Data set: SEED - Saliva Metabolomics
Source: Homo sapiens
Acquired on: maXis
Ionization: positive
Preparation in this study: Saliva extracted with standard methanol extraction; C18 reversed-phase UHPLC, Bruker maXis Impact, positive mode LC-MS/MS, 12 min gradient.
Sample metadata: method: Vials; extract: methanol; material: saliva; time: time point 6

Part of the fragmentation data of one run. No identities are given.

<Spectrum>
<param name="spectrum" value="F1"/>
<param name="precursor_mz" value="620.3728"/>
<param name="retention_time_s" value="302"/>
<x>540.006 477.991 558.015 475.994 393.973 413.976 455.988 415.977 541.014 133.086 331.953 289.945 351.959 89.062 457.989 353.954 559.025 274.932 371.971 391.983 373.964 309.954 177.113</x>
<intensity>100 40 36 23 22 20 19 17 12 11 10 8 8 7 7 6 5 5 5 5 5 4 4</intensity>
</Spectrum>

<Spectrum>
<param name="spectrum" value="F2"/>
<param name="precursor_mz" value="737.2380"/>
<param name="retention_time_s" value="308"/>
<x>133.085 177.111 89.058 124.079 146.093 102.067 643.999 166.087 80.052 221.137 73.028 87.043 144.078 155.096 735.327 117.089 168.104 222.137 232.129 437.234 136.072 265.159 254.139 393.207 73.061 125.082 190.118 210.114 305.148 86.096 178.117 111.074</x>
<intensity>100 65 49 39 29 23 20 17 14 13 12 11 11 9 8 7 7 6 5 5 5 5 5 5 5 5 4 4 4 4 4 4</intensity>
</Spectrum>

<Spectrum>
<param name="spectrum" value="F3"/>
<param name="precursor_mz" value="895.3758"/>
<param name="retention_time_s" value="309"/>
<x>136.074 120.080 159.090 86.096 110.070 129.100 130.063 226.118 733.868 103.053 119.047 137.078 91.053 790.401 212.103 201.120 257.091 246.121 156.079 229.100 227.105 789.908 279.097 749.337 734.365 84.078 718.323 233.092 733.362 655.335 612.783 101.069</x>
<intensity>100 61 16 15 13 11 11 10 9 9 8 7 7 6 5 5 5 5 5 5 5 5 5 4 4 4 4 4 4 4 4 4</intensity>
</Spectrum>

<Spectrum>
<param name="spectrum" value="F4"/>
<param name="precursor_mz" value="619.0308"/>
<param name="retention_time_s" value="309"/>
<x>539.998 89.058 133.085 477.983 558.010 393.965 124.079 177.111 455.983 102.067 475.992 415.968 413.975 144.076 331.952 351.957 73.028 166.087 221.137 80.053 540.997 146.093 289.941 87.043 168.105 329.955 274.934 311.944 269.936 353.948 155.100 134.087 117.091 433.982 291.937</x>
<intensity>100 46 44 39 31 23 21 19 18 18 15 14 14 12 11 10 10 10 9 9 8 7 7 5 5 5 5 5 5 5 5 5 4 4 4</intensity>
</Spectrum>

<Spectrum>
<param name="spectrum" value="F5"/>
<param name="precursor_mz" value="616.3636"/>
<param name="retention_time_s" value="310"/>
<x>539.998 133.084 477.985 455.980 89.058 558.003 393.962 177.112 475.987 102.067 124.080 413.968 351.956 331.947 415.961 146.089 457.982 166.088 613.329 333.937 350.942 247.933 309.955 353.958 269.928 80.055 188.100 287.942 507.276</x>
<intensity>100 74 44 33 31 31 25 23 22 22 21 16 15 14 13 12 10 10 9 9 9 9 8 8 8 7 7 7 7</intensity>
</Spectrum>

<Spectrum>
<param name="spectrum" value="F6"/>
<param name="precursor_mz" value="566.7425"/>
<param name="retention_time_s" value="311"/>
<x>133.084 177.111 89.059 102.066 124.079 144.074 146.092 73.027 80.053 221.134 166.089 188.102 87.043 210.113 134.089 525.283 115.074 437.230 199.091 174.071 137.059 168.103 155.095 111.070 393.205 131.067 232.124 375.195 132.071</x>
<intensity>100 61 57 45 39 24 20 19 18 15 14 13 12 11 10 9 8 8 7 7 6 6 6 5 5 5 5 4 4</intensity>
</Spectrum>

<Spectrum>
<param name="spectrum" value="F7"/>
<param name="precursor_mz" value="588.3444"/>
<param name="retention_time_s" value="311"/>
<x>89.059 133.084 177.110 144.075 166.088 124.079 188.101 102.067 146.092 481.254 569.302 221.137 210.114 254.139 73.026 232.124 168.106 87.042 525.280 393.204 349.179 155.098 331.166 80.053 190.118 199.092 463.248 437.234 175.094 375.194 265.161 235.788 558.007 283.171</x>
<intensity>100 93 68 47 47 40 39 39 28 20 18 18 17 14 12 12 12 12 12 12 11 9 9 9 9 9 9 8 8 8 7 6 6 6</intensity>
</Spectrum>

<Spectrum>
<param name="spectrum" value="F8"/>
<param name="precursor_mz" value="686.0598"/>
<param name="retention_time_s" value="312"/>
<x>133.084 89.058 177.110 124.079 144.075 102.067 166.088 221.135 146.092 188.101 155.098 168.104 210.114 481.252 131.069 190.119 87.043 232.128 80.054 265.164 569.310 254.140 178.113 657.357 199.124 73.027 393.207 193.109 613.326 212.132 134.089 199.092 309.188 331.167 349.179 149.084</x>
<intensity>100 73 58 45 35 32 30 18 16 15 12 11 9 9 9 9 8 8 8 7 7 7 6 6 6 5 5 5 5 5 5 5 4 4 4 4</intensity>
</Spectrum>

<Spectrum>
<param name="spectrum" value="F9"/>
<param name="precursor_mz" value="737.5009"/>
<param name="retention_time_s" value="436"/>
<x>737.502 644.008 184.075 177.116 677.342</x>
<intensity>100 2 1 1 1</intensity>
</Spectrum>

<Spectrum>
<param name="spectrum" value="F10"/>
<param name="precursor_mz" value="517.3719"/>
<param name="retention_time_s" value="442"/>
<x>517.373</x>
<intensity>100</intensity>
</Spectrum>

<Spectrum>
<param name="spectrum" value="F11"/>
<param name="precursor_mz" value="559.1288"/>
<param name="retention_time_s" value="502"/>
<x>559.131 357.071 283.046 301.062 207.032 225.051 299.063 268.994 224.068 226.044 358.067 356.067 300.062 267.001</x>
<intensity>100 5 5 4 3 3 3 2 2 2 2 2 2 2</intensity>
</Spectrum>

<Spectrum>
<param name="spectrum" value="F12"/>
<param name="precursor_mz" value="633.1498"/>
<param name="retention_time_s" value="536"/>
<x>633.149 357.068 356.072 299.063 355.071 223.066 225.063 287.007 286.011 358.070 285.007 283.049 300.064 301.061 268.998 373.095 227.043 361.025 359.028 268.001 281.052 224.066 266.999 374.096 371.108 360.033 359.072 341.021 372.103 343.023 431.088 207.033 302.062 226.043 342.022 150.046</x>
<intensity>100 12 7 7 6 5 5 4 4 4 4 4 3 3 3 3 3 3 2 2 2 2 2 2 1 1 1 1 1 1 1 1 1 1 1 1</intensity>
</Spectrum>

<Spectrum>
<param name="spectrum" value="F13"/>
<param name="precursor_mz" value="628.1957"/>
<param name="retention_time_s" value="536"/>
<x>355.071 223.064 299.064 356.071 285.011 357.069 359.028 267.000 281.051 225.044 371.102 341.019 301.060 300.066 207.033 286.011 149.047 429.087 73.047 297.083 224.064 287.009 360.034 358.067 372.103 342.020 167.055 361.026 282.056 373.090 303.021 268.000 283.053</x>
<intensity>100 60 41 40 39 23 21 21 21 20 18 11 11 10 10 9 9 8 7 7 6 6 6 6 6 6 6 6 6 5 5 5 4</intensity>
</Spectrum>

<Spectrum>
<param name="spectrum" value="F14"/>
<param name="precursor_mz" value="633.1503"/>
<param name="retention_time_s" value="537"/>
<x>633.148 184.891 355.072 356.071 301.060 287.005 285.010 359.027 225.044 80.948 357.068 224.064 223.062 234.953</x>
<intensity>100 9 9 8 6 5 5 5 5 4 4 4 4 3</intensity>
</Spectrum>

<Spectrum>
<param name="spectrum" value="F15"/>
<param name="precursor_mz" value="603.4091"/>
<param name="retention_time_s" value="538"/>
<x>603.408 184.073</x>
<intensity>100 5</intensity>
</Spectrum>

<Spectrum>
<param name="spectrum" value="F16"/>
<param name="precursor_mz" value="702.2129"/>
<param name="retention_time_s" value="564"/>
<x>184.074 355.070 223.065 299.064 359.030 356.072 371.102 285.009 341.018 281.052 357.074 429.089 267.002 225.044 360.029 372.103 224.066 300.062 430.090 373.095 286.010</x>
<intensity>100 58 23 22 20 20 17 13 11 11 10 10 9 9 8 7 6 5 5 4 4</intensity>
</Spectrum>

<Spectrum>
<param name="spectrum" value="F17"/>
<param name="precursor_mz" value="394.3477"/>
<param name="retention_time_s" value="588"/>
<x>394.348 134.097 184.074 184.890 323.260 264.267 80.949 322.260 242.844 135.097</x>
<intensity>100 15 6 6 3 3 2 2 2 2</intensity>
</Spectrum>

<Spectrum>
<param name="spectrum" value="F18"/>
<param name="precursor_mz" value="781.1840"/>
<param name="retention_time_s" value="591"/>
<x>781.187 355.072 356.070 357.070 299.061 223.064 184.074 358.073 359.032 301.060 285.011 360.029 373.098 361.025 281.052 300.064 431.089 371.102 372.104 267.000 429.087 225.061 430.092 149.044 287.008 282.051 283.051 341.019 374.095 224.064 167.056 286.011 73.048 342.019 359.063 432.090</x>
<intensity>100 9 9 9 6 5 5 4 4 4 4 4 3 3 3 3 3 3 2 2 2 2 2 2 2 2 1 1 1 1 1 1 1 1 1 1</intensity>
</Spectrum>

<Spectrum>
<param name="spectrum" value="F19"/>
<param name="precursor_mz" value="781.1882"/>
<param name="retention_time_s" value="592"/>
<x>781.187 184.074 355.075 357.072 356.068 299.060 372.100 361.026 224.062 371.101 359.030 284.814 389.302 360.027 373.100 300.067 431.091 301.060 225.058 342.775 80.950 297.079 207.999 223.065 358.072 287.012 282.055 285.014 432.090 268.004 169.053 359.075 400.739 505.104 362.030 281.059</x>
<intensity>100 16 9 7 6 5 5 4 4 4 4 4 3 3 3 3 3 3 2 2 2 2 2 2 2 2 2 2 2 2 2 2 2 2 2 2</intensity>
</Spectrum>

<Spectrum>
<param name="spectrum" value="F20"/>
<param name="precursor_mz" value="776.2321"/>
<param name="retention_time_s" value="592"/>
<x>184.074 355.071 359.030 299.064 356.073 371.100 223.065 429.086 281.052 300.063 360.028 361.034 341.019 357.064 285.011 430.090 389.307 415.036 445.118 167.062 266.998 772.617 225.058 729.477 773.526 282.052 372.104 185.075 339.286 283.046 773.633 297.081 149.045 446.116 373.091 392.295</x>
<intensity>100 82 28 22 22 22 21 16 15 12 12 11 11 11 8 8 8 7 7 6 6 6 6 6 6 5 5 5 5 5 5 5 4 4 4 4</intensity>
</Spectrum>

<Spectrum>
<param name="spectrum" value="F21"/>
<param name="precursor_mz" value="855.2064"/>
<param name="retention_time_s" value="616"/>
<x>855.206 355.072 357.068 356.072 299.064 373.100 371.104 285.011 223.065 372.105 361.028 341.020 358.068 431.088 281.054 359.030 429.087 430.091 224.066 301.062 266.998 225.047 300.064 343.018 287.008 282.051 447.118 360.032 149.045 342.022 226.044 286.009 297.083 445.120 362.032 73.047</x>
<intensity>100 29 22 16 10 10 10 8 8 7 6 6 6 5 5 5 5 5 4 4 4 4 4 4 4 3 3 3 3 3 2 2 2 2 2 2</intensity>
</Spectrum>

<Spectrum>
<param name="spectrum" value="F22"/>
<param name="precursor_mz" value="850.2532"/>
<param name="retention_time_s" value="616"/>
<x>355.071 356.071 371.103 359.030 299.062 429.089 223.065 357.069 281.052 341.021 285.011 445.120 372.103 430.092 360.032 149.045 373.095 297.082 225.045 267.000 361.026 431.090 300.062 446.118 342.019 415.037 224.066 358.070 167.056 301.064</x>
<intensity>100 36 30 28 25 25 21 21 16 15 14 12 10 10 10 9 8 8 8 7 6 6 6 6 5 5 5 4 4 4</intensity>
</Spectrum>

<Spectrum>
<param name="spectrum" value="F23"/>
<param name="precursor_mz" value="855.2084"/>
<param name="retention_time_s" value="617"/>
<x>855.206 355.070 356.070 357.068 371.103 431.090 373.098 359.031 223.064 360.030 285.012 299.069 341.019 342.774 256.825 286.012 287.011 224.069 225.062 301.065 429.087 184.077 372.098 343.019 281.049 446.120 445.123 795.509 282.050 297.082 300.050 361.030 430.103 149.062 216.927 167.055</x>
<intensity>100 34 32 31 20 16 16 14 10 10 9 9 9 9 9 8 8 7 7 7 7 7 7 5 5 5 5 4 4 4 4 4 4 4 4 4</intensity>
</Spectrum>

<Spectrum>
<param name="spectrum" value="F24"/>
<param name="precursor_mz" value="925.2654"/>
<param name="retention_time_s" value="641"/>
<x>355.071 371.102 356.072 429.090 299.063 359.028 430.089 372.102 357.071 223.064 341.018 445.119 373.100 285.011 281.051 431.090 360.027 300.065 297.085 266.997 446.120 361.029 149.046 342.020 358.068 415.036 447.119</x>
<intensity>100 45 34 34 31 22 20 16 15 15 14 13 12 11 10 8 7 7 7 7 6 6 6 5 5 4 4</intensity>
</Spectrum>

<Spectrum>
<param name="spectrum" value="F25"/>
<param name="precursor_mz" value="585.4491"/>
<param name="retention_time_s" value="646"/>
<x>585.449 80.948 529.391 82.945 558.013 181.082 184.887 530.389 193.085 582.332 271.118</x>
<intensity>100 6 5 3 3 3 3 2 2 2 2</intensity>
</Spectrum>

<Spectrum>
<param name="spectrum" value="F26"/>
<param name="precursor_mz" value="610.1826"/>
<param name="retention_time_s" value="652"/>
<x>355.071 239.097 299.061 285.010 356.072 267.001 281.052 149.046 221.085 286.014 167.057 357.070 419.000 240.096 400.987 222.087 73.047 416.037 268.979 287.006 147.067 300.059 401.987 344.979 415.043 419.994 225.042 283.047 359.024 80.947 283.273 326.974 371.101 168.058 402.980 196.862</x>
<intensity>100 47 44 42 35 30 23 21 19 19 17 16 14 14 13 11 10 9 9 9 9 8 8 8 6 6 6 6 6 5 5 5 5 5 5 5</intensity>
</Spectrum>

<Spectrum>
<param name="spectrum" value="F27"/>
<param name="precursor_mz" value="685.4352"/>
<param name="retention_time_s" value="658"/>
<x>685.435</x>
<intensity>100</intensity>
</Spectrum>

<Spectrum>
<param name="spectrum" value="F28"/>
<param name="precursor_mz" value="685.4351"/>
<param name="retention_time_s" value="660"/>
<x>685.435</x>
<intensity>100</intensity>
</Spectrum>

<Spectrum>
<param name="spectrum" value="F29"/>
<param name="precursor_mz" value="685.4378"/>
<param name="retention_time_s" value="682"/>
<x>685.434 359.029 221.088 225.045 239.100 341.020 355.073 683.636 429.089 430.094 158.967 216.923 683.436 360.029 344.995 267.124</x>
<intensity>100 9 7 6 6 6 5 5 5 4 4 4 4 3 3 3</intensity>
</Spectrum>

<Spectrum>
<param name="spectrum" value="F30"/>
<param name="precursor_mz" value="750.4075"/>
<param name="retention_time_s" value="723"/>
<x>709.381 710.384 711.380 712.383</x>
<intensity>100 53 48 18</intensity>
</Spectrum>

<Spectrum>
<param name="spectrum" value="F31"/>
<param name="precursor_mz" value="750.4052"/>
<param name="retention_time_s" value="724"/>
<x>709.381 711.380 710.383 712.381</x>
<intensity>100 52 48 18</intensity>
</Spectrum>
